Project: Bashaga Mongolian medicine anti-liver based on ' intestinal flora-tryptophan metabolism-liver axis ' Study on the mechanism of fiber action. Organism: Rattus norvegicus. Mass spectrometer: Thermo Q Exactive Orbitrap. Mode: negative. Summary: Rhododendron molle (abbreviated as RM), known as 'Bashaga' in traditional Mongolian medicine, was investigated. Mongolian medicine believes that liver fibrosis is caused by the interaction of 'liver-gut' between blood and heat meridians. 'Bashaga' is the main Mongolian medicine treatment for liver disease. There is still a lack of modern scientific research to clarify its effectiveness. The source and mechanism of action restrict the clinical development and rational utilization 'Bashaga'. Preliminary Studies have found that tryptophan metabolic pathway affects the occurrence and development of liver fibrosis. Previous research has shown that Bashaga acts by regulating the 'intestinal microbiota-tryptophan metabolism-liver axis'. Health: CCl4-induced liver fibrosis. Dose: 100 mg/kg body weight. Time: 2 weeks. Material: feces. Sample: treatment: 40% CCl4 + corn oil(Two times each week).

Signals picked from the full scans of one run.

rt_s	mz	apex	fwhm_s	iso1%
181	258.0982	1.9e5	13	-
181	231.0385	1.8e5	9	-
181	230.1030	1.5e5	15	-
181	178.0501	1.5e5	11	-
181	188.0921	1.5e5	17	-
181	230.9598	1.4e5	9	-
181	281.0891	1.4e5	11	-
181	159.0289	1.4e5	13	-
181	218.0124	1.3e5	11	-
181	168.0657	9.0e4	15	-
181	258.1457	8.9e4	11	-
181	229.0825	8.4e4	11	-
181	213.0875	8.3e4	19	-
181	429.0969	8.2e4	13	-
181	255.0537	7.1e4	36	-
181	289.0499	7.1e4	23	-
181	205.1076	7.0e4	11	-
181	297.1091	6.2e4	13	-
181	231.0205	5.8e4	11	-
181	273.0551	4.7e4	13	-
181	375.0763	4.1e4	11	-
181	312.1203	3.8e4	11	-
183	305.1605	4.3e5	17	15
183	275.1137	4.2e5	15	10
183	281.0990	3.1e5	9	-
183	277.1291	1.5e5	13	-
183	161.0809	1.5e5	15	-
183	323.0805	1.5e5	23	-
183	307.1761	1.2e5	11	-
183	201.1238	1.1e5	11	-
183	286.0924	1.1e5	19	-
183	299.0802	8.6e4	13	-
183	231.1347	8.2e4	9	-
183	143.0339	7.9e4	9	-
183	314.1248	6.9e4	9	-
183	364.1515	6.1e4	9	-
183	341.1354	5.4e4	21	-
183	331.0127	4.8e4	13	-
183	175.0259	4.6e4	9	-
183	193.0534	3.5e4	11	-
186	273.1344	2.4e5	15	-
186	253.1193	2.2e5	11	-
186	227.1396	1.9e5	13	-
186	200.0922	1.8e5	15	-
186	305.0700	1.5e5	34	-
186	245.0122	1.4e5	9	-
186	187.0968	1.3e5	15	-
186	317.0335	1.2e5	17	-
186	191.0376	1.2e5	11	-
186	249.0437	1.0e5	26	-
186	333.0761	8.8e4	11	-
186	263.1499	8.2e4	9	-
186	202.1078	8.0e4	13	-
186	212.0432	7.8e4	9	-
186	217.0712	7.7e4	25	-
186	215.0555	6.0e4	28	-
186	268.0828	5.9e4	13	-
186	365.0907	5.7e4	19	-
186	338.0886	5.7e4	17	-
186	306.0983	4.8e4	11	-
186	302.1719	4.5e4	15	-
186	339.1564	4.1e4	21	-
186	252.9161	3.9e4	21	-
186	272.1140	3.9e4	21	-
186	137.8907	3.7e4	17	-
186	116.9230	3.3e4	22	-
188	301.0941	3.2e5	9	-
188	201.0220	2.9e5	11	-
188	219.1233	2.8e5	13	-
188	249.0072	2.6e5	11	-
188	176.0344	2.5e5	11	-
188	205.0612	2.4e5	9	-
188	293.0701	2.0e5	11	-
188	215.0379	2.0e5	9	-
188	214.1079	1.9e5	13	-
188	229.1554	1.8e5	13	-
188	395.1709	1.6e5	9	-
188	273.0981	1.5e5	17	-
188	293.1508	1.3e5	13	-
188	269.0779	1.3e5	9	-
188	321.0649	1.2e5	19	-
188	325.0958	1.1e5	15	-
188	397.2228	1.1e5	11	-
188	148.0393	1.0e5	9	-
188	262.0871	9.0e4	9	-
188	240.0511	8.9e4	11	-
188	228.0874	8.6e4	21	-
188	536.2067	8.5e4	15	-
188	319.1397	8.4e4	22	-
188	224.0560	7.6e4	30	-
188	333.0650	7.6e4	11	-
188	363.0756	7.2e4	19	-
188	307.9905	6.8e4	13	-
188	229.0171	6.7e4	11	-
188	285.1456	6.7e4	17	-
188	317.1245	6.1e4	15	-
188	261.0074	5.8e4	13	-
188	367.1062	5.7e4	30	-
188	337.1410	5.7e4	15	-
188	216.1236	5.5e4	9	-
188	385.1072	5.2e4	19	-
188	290.0707	5.1e4	19	-
188	784.1484	4.9e4	13	-
188	300.1927	4.5e4	11	-
188	312.1090	4.4e4	9	-
188	212.0923	4.2e4	15	-
188	146.9602	4.0e4	22	-
188	307.8559	3.9e4	19	-
188	310.1407	3.6e4	17	-
188	349.1867	3.2e4	15	-
190	267.0909	4.9e5	9	-
190	263.0595	4.6e5	9	-
190	303.1560	3.8e5	9	-
190	228.0332	3.7e5	7	-
190	297.0658	2.8e5	9	-
190	124.0392	2.7e5	13	-
190	284.1140	2.0e5	9	-
190	311.1248	1.9e5	9	-
190	254.0668	1.7e5	11	-
190	499.1276	1.5e5	7	-
190	365.1367	1.2e5	7	-
190	243.0618	1.2e5	15	-
190	184.0429	1.1e5	7	-
190	319.0491	1.1e5	21	-
190	247.1185	1.1e5	11	-
190	289.0388	1.0e5	15	-
190	150.0550	1.0e5	11	-
190	259.0281	1.0e5	17	-
190	283.0935	1.0e5	28	-
190	146.9648	9.9e4	22	-
190	443.2285	9.2e4	19	-
190	215.0491	9.1e4	11	-
190	309.1456	8.9e4	11	-
190	389.0516	8.5e4	9	-
190	229.0714	8.4e4	26	-
190	304.1483	6.4e4	17	-
190	210.0766	6.1e4	28	-
190	246.0439	6.0e4	26	-
190	222.0767	5.9e4	17	-
190	242.1030	5.8e4	24	-
190	287.0594	5.7e4	13	-
190	225.0761	5.7e4	17	-
190	347.1711	5.7e4	15	-
190	335.1257	5.3e4	17	-
190	122.0599	4.8e4	15	-
190	255.0619	4.6e4	24	-
190	361.1616	4.6e4	15	-
190	356.0466	4.5e4	11	-
190	112.0391	4.5e4	19	-
190	345.1554	4.2e4	24	-
190	310.0934	4.1e4	17	-
190	134.0460	3.9e4	30	-
190	285.0981	3.8e4	11	-
190	275.1500	3.8e4	13	-
190	256.1190	3.6e4	9	-
190	479.1591	3.0e4	15	-
192	231.0870	4.9e5	17	-
192	276.0989	4.8e5	11	-
192	323.1611	4.8e5	9	-
192	383.0918	4.4e5	11	17
192	216.0872	4.3e5	9	-
192	311.1686	4.0e5	26	21
192	241.0715	3.2e5	11	-
192	263.0673	2.8e5	7	-
192	187.0604	2.5e5	19	-
192	232.1088	1.9e5	7	-
192	179.0341	1.9e5	9	-
192	325.1845	1.8e5	15	-
192	198.0765	1.6e5	21	-
192	268.0284	1.3e5	7	-
192	153.8675	1.3e5	24	-
192	519.1435	1.1e5	19	-
192	291.1813	1.1e5	11	-
192	243.0330	1.0e5	9	-
192	210.0403	1.0e5	15	-
192	297.0361	9.7e4	7	-
192	391.1060	7.8e4	19	-
192	374.1238	7.6e4	11	-
192	350.0884	6.1e4	15	-
192	303.1351	5.7e4	9	-
192	275.0965	5.3e4	17	-
192	169.0497	5.0e4	15	-
192	185.0811	5.0e4	11	-
192	289.1293	4.9e4	15	-
192	169.0861	4.0e4	13	-
194	239.1034	4.3e5	11	-
194	321.1011	3.0e5	19	30
194	273.0438	2.9e5	9	-
194	175.0967	2.1e5	11	-
194	341.0622	2.1e5	9	-
194	332.0779	9.2e4	11	-
194	243.8991	7.9e4	19	-
194	435.1805	7.7e4	7	-
194	231.1233	6.3e4	15	-
196	203.0919	2.8e5	11	-
196	145.0496	2.0e5	13	-
196	348.1230	9.6e4	11	-
196	243.1710	9.2e4	11	-
196	155.8646	8.1e4	24	-
196	181.0498	7.1e4	13	-
